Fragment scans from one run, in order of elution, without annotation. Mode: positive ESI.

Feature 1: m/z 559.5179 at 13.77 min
559.5186   100
557.3916   1
557.3536   2
556.4698   2
516.3140   3
511.9086   2
511.1099   1
509.8310   1
483.5420   2
467.1660   3
390.1217   1
320.8834   2
264.1817   2
264.0807   2
258.9802   2
238.8512   1
226.1222   2
206.1430   2
145.0839   2
132.9872   2
129.9861   1
84.0428   2

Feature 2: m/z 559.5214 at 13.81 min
559.5204   100
557.3840   2
556.3709   4
546.7993   2
515.3164   6
509.9922   2
469.3268   2
462.4300   2
458.2834   3
457.2768   2
411.2794   2
411.2511   3
408.9581   2
393.0032   2
270.9611   2
258.8149   2
237.1045   2
200.1234   2
175.0425   3
146.9146   2
88.0477   2
87.0384   2

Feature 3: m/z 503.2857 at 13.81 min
503.2864   100
501.3192   9
500.7530   5
500.5369   4
481.0090   5
463.0038   4
461.8279   4
460.0222   4
457.2731   4
437.2330   8
436.9504   4
433.9710   4
415.2203   6
403.0627   4
354.9640   4
311.3072   5
308.8221   4
270.9753   11
261.0343   4
117.9589   5
115.9629   7
80.9479   8

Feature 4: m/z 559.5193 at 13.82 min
559.5175   100
557.4969   3
557.2498   2
556.4116   2
556.3669   3
543.9487   2
515.3065   9
474.9857   2
469.3326   2
457.2634   3
450.0380   2
411.2750   2
331.1780   2
271.0590   2
256.2749   2
226.9576   2
203.1393   2
203.1212   2
192.1775   2
155.0862   2
88.0477   2
87.0469   5

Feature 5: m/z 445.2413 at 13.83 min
445.2427   100
443.2987   11
443.2476   4
443.0887   4
442.2494   3
425.3070   3
400.2394   5
363.8756   3
343.1771   3
342.2162   4
337.0071   4
336.2990   3
326.8502   4
295.0896   6
254.9612   4
253.9014   3
226.9553   3
214.1019   5
210.0123   5
206.8661   5
107.9673   9
80.9503   8

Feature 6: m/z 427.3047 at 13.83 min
427.3026   100
425.2795   9
425.2170   13
408.3572   5
386.9855   8
367.1372   5
365.2010   4
363.2140   4
357.2121   4
347.9811   5
345.1820   4
314.1171   4
260.9464   5
258.9494   5
258.8779   4
247.0643   5
191.1052   6
184.8914   5
177.0499   6
173.9121   5
135.0029   9
132.9875   5

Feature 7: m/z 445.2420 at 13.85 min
445.2430   100
443.3237   18
443.2970   14
443.2758   13
443.2036   4
442.4058   4
440.7670   4
404.9747   4
402.9719   5
400.2358   4
399.2462   12
342.2044   5
340.3491   7
289.1444   5
216.9204   9
215.9630   5
206.8971   4
184.8904   4
155.1082   5
135.0031   8
132.9858   3
96.9237   4

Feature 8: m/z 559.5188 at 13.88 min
559.5168   100
556.3671   2
517.0193   2
516.3270   3
515.3295   8
507.4070   2
415.2374   2
415.2061   2
371.2382   1
346.0166   2
302.9400   2
242.2859   1
228.8976   2
225.2582   2
216.9311   2
163.9970   2
154.1246   2
148.0384   2
133.0802   2
132.9853   2
123.0562   2
87.0442   2

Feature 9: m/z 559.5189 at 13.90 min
559.5167   100
557.5325   2
557.3715   8
556.5471   2
556.4058   2
550.8484   2
513.3524   2
500.2325   2
493.2511   2
474.7957   2
433.0556   2
429.3063   2
420.8770   2
411.0374   3
400.2373   2
353.2342   2
351.0703   2
276.0945   2
233.1784   2
203.1299   3
87.0385   2
81.0352   3

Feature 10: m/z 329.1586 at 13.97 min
329.1573   100
327.2893   5
304.0813   4
287.3044   3
287.0807   4
281.9084   7
263.8951   7
259.1305   4
255.9071   5
254.9225   5
246.8781   5
244.1147   4
242.8952   4
235.8978   4
228.8530   4
221.8698   3
212.8866   7
189.0764   7
159.9680   5
158.9662   11
135.0050   23
90.9764   5

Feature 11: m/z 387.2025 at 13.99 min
387.2000   100
385.2907   30
385.2536   56
346.2779   4
344.2167   6
342.1376   4
341.2068   6
341.1675   4
339.2001   5
297.2505   4
283.1472   4
271.2898   4
262.8716   5
246.0199   6
216.9763   4
216.9231   8
177.0699   5
134.9825   5
132.9868   4
118.9626   4
90.9767   6
87.0460   5

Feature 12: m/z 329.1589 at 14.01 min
329.1580   100
327.2754   7
327.2245   8
327.1888   9
306.0578   7
304.9679   7
282.2814   8
280.9758   9
262.9506   9
260.9518   8
244.1192   8
241.1243   7
235.9029   10
233.8717   7
231.1441   9
225.1142   6
204.0209   8
158.9624   9
135.0051   7
132.0958   7
92.9826   9
90.9766   29

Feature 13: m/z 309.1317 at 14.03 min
309.1346   100
307.2731   7
307.1492   6
293.2777   6
291.1586   8
281.1599   7
270.2900   7
268.3119   7
268.2913   5
241.9995   7
240.9003   8
239.9180   9
142.9010   7
138.8875   12
135.0039   9
117.9593   7
82.9441   9
80.9484   28

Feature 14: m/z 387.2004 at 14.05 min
387.1984   100
385.2522   40
385.1896   5
384.2849   6
369.2596   6
347.3725   5
343.1601   5
341.1926   5
337.1855   5
329.1633   4
318.1486   4
316.9281   7
291.0991   6
270.8794   3
238.7427   4
216.9203   3
216.1053   4
213.0152   5
202.9742   4
90.9736   3
82.9454   5
80.9503   7

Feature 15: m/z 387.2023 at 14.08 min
387.2031   100
385.2654   63
385.2196   9
368.3560   6
352.9761   3
342.8235   3
342.1959   14
341.1966   13
330.2780   6
322.9761   4
322.2484   6
318.9467   4
317.0407   4
291.8144   6
269.2495   5
216.9306   9
214.0238   8
192.0264   4
190.9033   7
189.7808   6
90.9783   10
80.9471   4

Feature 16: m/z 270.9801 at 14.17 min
270.9767   7
269.2726   16
267.0627   6
252.1222   7
228.8831   10
226.1451   9
214.1512   5
212.9617   14
211.0883   10
189.1098   8
163.9049   10
135.0033   100

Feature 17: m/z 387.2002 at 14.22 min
387.2025   100
385.4332   4
385.2931   22
385.2583   75
385.2082   11
372.0724   5
341.1994   13
328.1003   5
318.0938   7
283.1546   5
276.1662   7
268.9742   4
230.8965   6
217.0475   5
216.9268   8
211.0475   5
204.9192   7
192.2096   8
138.9815   4
135.0083   4
90.9783   10
80.9461   4

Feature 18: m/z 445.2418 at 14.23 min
445.2391   100
443.3370   13
443.3084   22
443.2656   6
442.3968   5
399.2321   14
386.9879   7
375.0121   6
363.0109   7
344.9417   5
341.1381   8
308.8880   5
261.0101   5
257.1530   6
253.1433   5
231.1406   5
197.9391   10
184.8895   7
150.9297   5
138.0558   6
119.9601   8
90.9777   7

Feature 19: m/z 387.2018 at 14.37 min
387.2023   100
385.2596   73
384.1178   5
349.2679   4
341.1899   18
329.1340   4
319.2336   4
289.2310   4
283.1505   14
245.7285   4
236.1787   4
226.9643   8
218.9180   3
217.0416   6
210.1525   4
190.9255   11
135.0071   7
82.9434   7

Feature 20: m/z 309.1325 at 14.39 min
309.1335   100
307.1948   7
307.1319   9
271.1048   9
243.8463   4
241.9950   5
239.9125   10
238.0886   5
222.9728   5
184.8869   8
159.1432   10
150.9283   11
140.9739   7
136.0728   13
124.0879   10
90.0353   5
83.0407   5
82.9425   7
80.9442   10

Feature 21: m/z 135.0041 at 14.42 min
135.0045   100
119.0309   8

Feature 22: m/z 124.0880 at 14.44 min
124.0880   100
123.9642   14
123.1151   2
123.0923   13
123.0532   4

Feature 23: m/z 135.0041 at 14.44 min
135.0429   6
135.0031   100
134.0757   3

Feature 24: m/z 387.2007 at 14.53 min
387.2003   100
385.2981   18
385.2577   34
385.1779   8
384.1723   4
341.1854   9
339.1947   6
320.0648   3
318.9107   4
304.9813   7
301.2327   6
289.9037   6
287.1406   3
269.0009   6
259.9973   4
218.9187   4
216.9253   8
186.9890   6
147.0665   5
137.9683   5
135.0028   12
82.9444   4

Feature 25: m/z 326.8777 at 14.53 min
325.2428   18
325.1206   18
325.0657   21
324.9444   17
311.2231   23
284.9155   20
282.0638   17
281.9040   33
263.8933   36
261.8938   32
247.9056   21
243.8679   17
238.8728   16
233.9006   49
216.9325   21
158.9647   100
158.9388   22
155.0333   19
135.0035   20
128.9642   23
110.0373   29
90.9769   80

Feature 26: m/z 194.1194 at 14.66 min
194.1172   100
153.9584   5
135.0458   11
118.9669   6
93.0695   9

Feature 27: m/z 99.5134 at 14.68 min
98.0092   11
97.1213   6
97.0100   100
96.9418   6
89.0037   16
88.0056   63
74.9382   4

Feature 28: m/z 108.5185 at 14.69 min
107.0135   7
106.0155   58
101.0141   8
99.0127   11
98.0120   100
97.0123   46
96.0113   57
89.0033   8
88.0044   24
87.0037   17

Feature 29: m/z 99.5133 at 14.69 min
98.0078   16
97.0101   100
96.9885   3
96.0047   3
88.0050   26

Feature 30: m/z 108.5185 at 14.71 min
107.0176   7
106.0164   3
106.0051   3
105.0170   6
104.0213   4
100.0111   3
99.9482   8
99.0145   6
98.0151   49
97.0110   18
96.8842   3
96.0102   65
95.0124   11
91.1140   4
90.9035   2
89.0101   4
87.0044   100
86.0094   3
77.9992   19

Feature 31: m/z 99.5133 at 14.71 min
98.0078   27
97.0340   4
97.0099   100
96.9894   3
96.0102   31
92.9510   5
91.0288   3
88.9869   3
88.0061   33
87.0040   14
78.9982   7
74.9385   3

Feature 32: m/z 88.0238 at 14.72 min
86.0060   100
81.9396   29
77.9995   62

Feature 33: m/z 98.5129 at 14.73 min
97.0114   40
96.0089   54
95.9541   4
95.0118   5
94.9480   3
91.9018   6
90.9477   3
88.0033   17
87.1087   6
87.0041   100
86.0102   5

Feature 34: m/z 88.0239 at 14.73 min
86.0090   100

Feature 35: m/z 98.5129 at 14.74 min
97.0098   30
96.0100   100
95.0094   7
94.9424   4
90.9483   5
88.0240   8
88.0042   5
87.0046   82
86.0077   4

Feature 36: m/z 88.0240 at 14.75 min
86.0049   100
78.0005   38
74.9386   23

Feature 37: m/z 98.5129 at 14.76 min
97.0102   14
96.1296   2
96.0101   78
95.0080   5
91.0111   3
90.9496   7
90.0107   3
89.0033   2
88.0043   4
87.0895   2
87.0307   2
87.0045   100
86.0065   7
77.9987   8

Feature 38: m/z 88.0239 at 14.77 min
88.0244   11
86.0074   100
82.9999   8
77.9953   31

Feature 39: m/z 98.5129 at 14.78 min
97.0109   12
96.0918   2
96.0101   92
90.9470   6
87.1126   2
87.0050   100
86.9104   3
86.0061   11
79.0016   2
77.9985   5

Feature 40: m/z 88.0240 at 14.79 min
86.0067   100
81.9972   14
78.0013   19
74.9368   9

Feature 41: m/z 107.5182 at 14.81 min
105.0103   17
104.0152   32
98.0131   36
97.9921   12
97.9406   10
97.9210   20
97.8984   10
96.0108   34
95.0137   45
93.0219   42
89.9643   10
87.0061   70
86.0065   100
84.0179   15

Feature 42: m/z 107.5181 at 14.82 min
102.0127   16
98.0138   27
97.9568   10
96.0070   15
95.0139   34
94.0265   13
93.0217   52
90.9465   6
87.0064   27
86.0675   9
86.0064   100
77.0035   12
75.0124   21

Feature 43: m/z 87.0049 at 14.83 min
87.0071   93
84.0138   100
78.0021   76

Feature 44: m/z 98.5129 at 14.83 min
97.0102   4
96.0102   95
95.0104   4
90.9488   4
89.0032   2
87.0046   100
86.0075   6
78.0000   7

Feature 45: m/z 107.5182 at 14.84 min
105.0126   7
104.0703   7
98.0112   26
97.9546   9
96.0137   16
95.0125   100
93.0216   11
90.9450   9
89.0043   10
87.0048   54
86.0072   46
85.9416   11
85.0085   16
84.0163   27
81.0759   17

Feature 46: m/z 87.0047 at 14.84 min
87.0045   100
84.0104   13

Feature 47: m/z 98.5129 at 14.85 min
96.0101   96
95.0127   7
90.9494   9
87.0047   100
86.0066   5
77.9984   6

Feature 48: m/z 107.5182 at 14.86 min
104.0221   18
99.9487   8
99.0125   12
98.0130   13
97.9538   9
96.0098   28
95.0119   61
93.0211   20
90.9477   8
88.9524   14
87.0043   46
86.0068   100
85.9494   8

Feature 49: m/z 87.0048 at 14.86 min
87.0058   100
84.0066   30
77.0022   40

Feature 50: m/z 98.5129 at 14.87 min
97.0119   8
96.0105   100
95.0129   4
90.9491   7
87.0049   79
86.0073   8
77.9974   3

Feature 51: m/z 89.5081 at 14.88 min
87.0048   100
86.0066   6
77.9987   5

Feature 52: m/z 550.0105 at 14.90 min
545.9376   3
543.4957   3
538.5023   13
536.9930   8
527.9911   9
527.4980   25
526.9952   100
526.9125   4
526.4996   5
525.9974   6
509.5167   3
474.7595   3
467.8684   3
415.0836   3
345.7892   3
326.1304   3
320.9220   4
251.2178   3
247.9344   5
133.9724   14
115.9607   12
95.0127   7

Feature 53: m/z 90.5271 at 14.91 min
88.0235   8
87.0654   3
87.0049   100
86.9781   3
77.9982   5

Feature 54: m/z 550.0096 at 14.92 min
545.9498   6
538.5063   10
529.0007   5
528.0184   5
527.9747   5
527.4933   25
526.9958   100
497.7506   5
492.8396   5
478.4208   4
463.5094   4
462.8714   5
453.9462   5
425.7487   4
336.9336   5
321.9149   4
247.9329   6
227.9300   7
133.9738   16
131.9754   6
115.9612   23
113.9656   8

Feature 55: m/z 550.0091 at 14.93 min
543.9742   5
540.5091   6
539.5013   6
538.5273   8
536.9944   6
536.0061   5
528.0024   11
527.4863   19
526.9948   100
526.5051   7
526.0018   6
475.4708   5
468.8789   5
463.8842   5
376.9686   5
250.9105   5
246.9263   5
184.9544   9
151.9838   6
133.9713   32
115.9593   28
113.9634   7

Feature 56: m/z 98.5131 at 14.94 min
96.0103   78
95.0130   6
92.9516   2
90.9492   7
89.0171   3
87.0266   3
87.0050   100
86.0079   2
85.0073   4
81.9363   2
79.0224   3
78.0002   3

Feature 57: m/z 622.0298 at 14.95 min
622.0316   100
414.9751   4
393.9706   6
331.9515   5
329.9557   5
309.9540   5
291.9370   4
290.9320   6
289.9468   3
288.9344   4
287.9491   11
285.9515   4
274.9360   4
270.9104   3
269.9370   4
267.9419   6
248.9803   4
248.9163   6
247.9344   5
245.9366   4
204.9752   5
125.9891   3

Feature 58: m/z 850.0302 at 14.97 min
829.4354   3
810.0151   10
809.0026   27
808.7375   3
808.0044   100
796.3240   4
786.3342   4
750.7283   6
728.0294   3
713.1621   5
680.5878   3
637.4048   3
610.3727   3
599.3146   3
584.0157   3
561.3336   4
549.2669   3
450.4439   3
347.1849   3
229.1227   3
224.8964   4
84.0480   4

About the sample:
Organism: Mus musculus
Mass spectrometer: maXis
Study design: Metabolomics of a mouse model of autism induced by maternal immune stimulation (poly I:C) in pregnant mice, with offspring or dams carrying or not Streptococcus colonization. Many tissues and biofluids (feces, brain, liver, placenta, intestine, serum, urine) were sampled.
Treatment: saline, Streptococcus
Material: brain
Study: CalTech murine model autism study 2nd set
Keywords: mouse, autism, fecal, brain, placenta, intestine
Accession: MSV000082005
